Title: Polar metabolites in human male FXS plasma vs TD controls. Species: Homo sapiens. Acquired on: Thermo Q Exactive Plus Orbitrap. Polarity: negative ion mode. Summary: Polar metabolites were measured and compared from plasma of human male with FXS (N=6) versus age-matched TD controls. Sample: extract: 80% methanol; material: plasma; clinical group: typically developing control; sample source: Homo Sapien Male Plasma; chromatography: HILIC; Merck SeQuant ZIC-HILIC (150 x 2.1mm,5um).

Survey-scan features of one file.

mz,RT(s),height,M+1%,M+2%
157.051,277,1.6e6,-,-
130.040,277,1.5e6,-,-
171.067,277,1.4e6,9,-
122.035,277,1.3e6,-,-
105.045,277,1.2e6,7,76
133.051,277,1.2e6,-,-
159.067,277,1.2e6,8,-
90.008,277,1.1e6,-,-
186.078,277,9.4e5,9,-
94.979,278,1.2e7,-,-
112.050,280,1.2e7,5,-
111.019,280,9.5e5,-,-
106.040,283,1.0e7,-,-
181.050,283,3.3e6,10,-
172.957,285,4.0e6,-,-
128.034,285,1.0e6,-,-
111.019,288,1.5e6,5,-
243.062,288,1.5e6,11,3
131.035,288,1.3e6,-,-
94.979,290,1.3e7,-,-
164.071,290,1.2e7,11,-
172.957,291,4.7e6,-,-
134.046,291,4.2e6,-,-
338.037,291,1.2e6,12,-
103.039,293,1.5e6,-,-
83.024,295,2.6e6,-,-
131.035,295,1.8e6,-,-
91.029,295,1.7e6,-,-
121.051,295,1.4e6,-,-
148.051,295,1.1e6,7,-
105.045,295,9.9e5,-,-
134.046,303,4.5e6,-,-
154.946,303,3.5e6,-,-
232.924,303,1.9e6,-,-
160.061,303,9.8e5,-,-
192.087,303,9.0e5,-,-
94.979,304,1.6e7,-,-
172.957,304,8.6e6,-,-
173.957,304,8.8e5,14,-
89.023,307,1.0e8,0,-
109.039,307,2.2e6,-,-
131.035,307,1.1e6,-,-
187.041,310,2.4e6,9,-
109.039,310,2.0e6,-,-
105.045,310,9.8e5,-,-
89.023,311,1.1e8,3,1
148.051,311,1.0e6,-,-
134.046,314,4.3e6,-,-
131.090,316,9.3e5,-,-
103.039,317,1.1e6,-,-
130.086,320,1.6e7,7,1
146.965,320,2.4e6,-,-
131.035,320,1.1e6,-,-
89.023,324,4.9e7,-,-
134.046,324,4.4e6,-,-
109.039,324,2.1e6,-,-
181.036,324,1.3e6,-,-
172.957,330,5.0e6,-,-
154.946,330,2.1e6,-,-
94.979,333,1.7e7,-,-
134.046,334,4.4e6,-,-
119.034,334,1.7e6,5,-
151.006,334,1.0e6,-,-
109.039,336,2.3e6,-,-
83.024,336,2.3e6,-,-
118.040,336,1.4e6,-,-
91.029,336,1.3e6,6,-
90.008,336,9.8e5,-,-
128.034,337,2.3e7,6,5
107.035,337,6.6e6,-,-
131.035,337,1.7e6,-,-
121.051,337,1.4e6,-,-
133.051,337,1.0e6,-,-
105.045,337,9.9e5,-,-
122.035,337,9.3e5,-,-
237.091,337,2.0e6,8,-
76.969,338,5.1e6,-,-
302.001,338,1.8e6,-,-
197.067,338,1.3e6,7,-
94.979,340,1.8e7,-,-
89.023,340,8.2e6,-,-
95.979,340,9.8e5,-,-
148.043,341,2.2e6,-,-
148.043,346,2.5e6,-,-
83.024,346,1.7e6,-,-
203.082,348,8.6e6,12,-
76.969,348,5.6e6,-,-
109.039,348,2.4e6,5,-
91.029,348,1.2e6,-,-
131.035,348,1.2e6,-,-
82.028,348,1.1e6,-,-
139.006,348,1.0e6,-,-
133.051,348,9.1e5,-,-
377.048,349,1.1e6,17,7
94.979,351,2.0e7,-,-
134.046,351,4.9e6,-,-
95.979,351,1.1e6,-,-
91.029,354,9.7e5,-,-
76.969,355,5.7e6,-,-
146.045,355,2.0e6,5,-
134.046,357,5.0e6,-,-
124.990,357,4.8e6,2,5
131.035,357,1.3e6,-,-
94.979,360,2.0e7,-,-
189.040,360,5.1e6,8,-
109.039,360,1.5e6,-,-
154.946,363,5.1e6,-,-
134.046,364,5.0e6,-,-
163.060,367,2.7e7,-,-
76.969,367,5.4e6,-,-
125.023,367,1.1e6,-,-
155.045,367,8.7e5,7,-
134.046,370,5.1e6,-,-
223.028,370,2.3e6,6,4
164.064,370,1.9e6,14,-
327.130,370,1.5e6,-,-
113.023,370,1.2e6,6,-
311.169,371,8.7e5,18,-
76.969,373,5.6e6,-,-
243.062,373,5.3e6,10,-
154.946,378,5.2e6,-,-
191.019,378,1.0e6,-,-
94.979,380,2.2e7,-,-
129.018,380,1.4e6,-,-
151.025,380,1.4e6,8,-
109.039,381,2.7e6,5,-
83.024,381,2.4e6,-,-
131.035,381,1.4e6,-,-
148.051,381,1.3e6,-,-
122.035,381,1.1e6,-,-
133.051,381,1.0e6,-,-
92.024,381,1.0e6,-,-
82.028,381,9.8e5,-,-
136.051,381,9.6e5,-,-
133.013,384,1.2e6,-,-
95.979,384,1.1e6,-,-
116.070,387,2.4e7,5,-
76.969,387,6.4e6,-,-
128.034,391,1.0e6,-,-
131.034,393,9.3e5,-,-
91.029,393,8.7e5,-,-
232.924,394,3.4e6,-,-
292.892,394,1.3e6,-,-
310.902,394,9.2e5,-,-
94.979,396,2.4e7,-,-
172.957,396,1.5e7,-,-
216.033,396,1.8e6,8,5
95.979,396,1.2e6,-,-
133.013,396,9.8e5,5,-
76.969,398,7.0e6,-,-
114.055,403,1.2e7,6,-
105.018,403,1.3e6,-,-
179.055,404,1.8e6,-,-
192.087,404,1.8e6,-,-
149.045,406,2.3e6,7,-
180.066,407,1.2e7,10,-
354.032,407,2.4e6,13,6
151.060,407,1.5e6,7,-
118.040,410,1.1e6,-,-
132.056,411,2.5e6,-,-
131.035,411,1.3e6,8,23
91.029,411,1.1e6,-,-
133.013,411,1.0e6,-,-
157.051,411,9.5e5,-,-
130.040,411,9.0e5,-,-
94.979,413,2.5e7,-,-
134.046,413,5.2e6,-,-
109.039,413,1.8e6,7,-
95.979,413,1.3e6,-,-
96.976,413,1.0e6,-,-
172.957,414,1.5e7,-,-
76.969,414,7.0e6,-,-
154.946,414,6.4e6,-,-
173.957,416,1.6e6,15,5
174.954,416,1.2e6,-,-
133.013,418,1.4e6,6,-
95.979,420,1.3e6,-,-
128.034,420,1.2e6,-,-
131.035,420,1.0e6,-,-
132.029,420,9.0e5,-,-
116.070,421,1.1e6,-,-
135.029,426,2.1e7,4,-
134.046,426,4.9e6,-,-
94.979,427,2.3e7,-,-
95.979,427,1.2e6,-,-
75.007,427,1.0e6,-,-
128.034,427,1.0e6,-,-
109.039,428,1.9e6,-,-
335.050,430,1.9e7,11,2
167.020,431,8.9e7,6,1
168.018,431,1.3e6,7,-
132.056,433,2.0e6,-,-
131.035,433,1.7e6,-,-
91.029,433,1.2e6,-,-
122.035,433,9.0e5,-,-
94.979,434,2.4e7,-,-
76.969,434,6.6e6,-,-
80.915,434,4.2e6,-,-
357.032,434,9.3e5,10,2
96.976,435,8.9e5,-,-
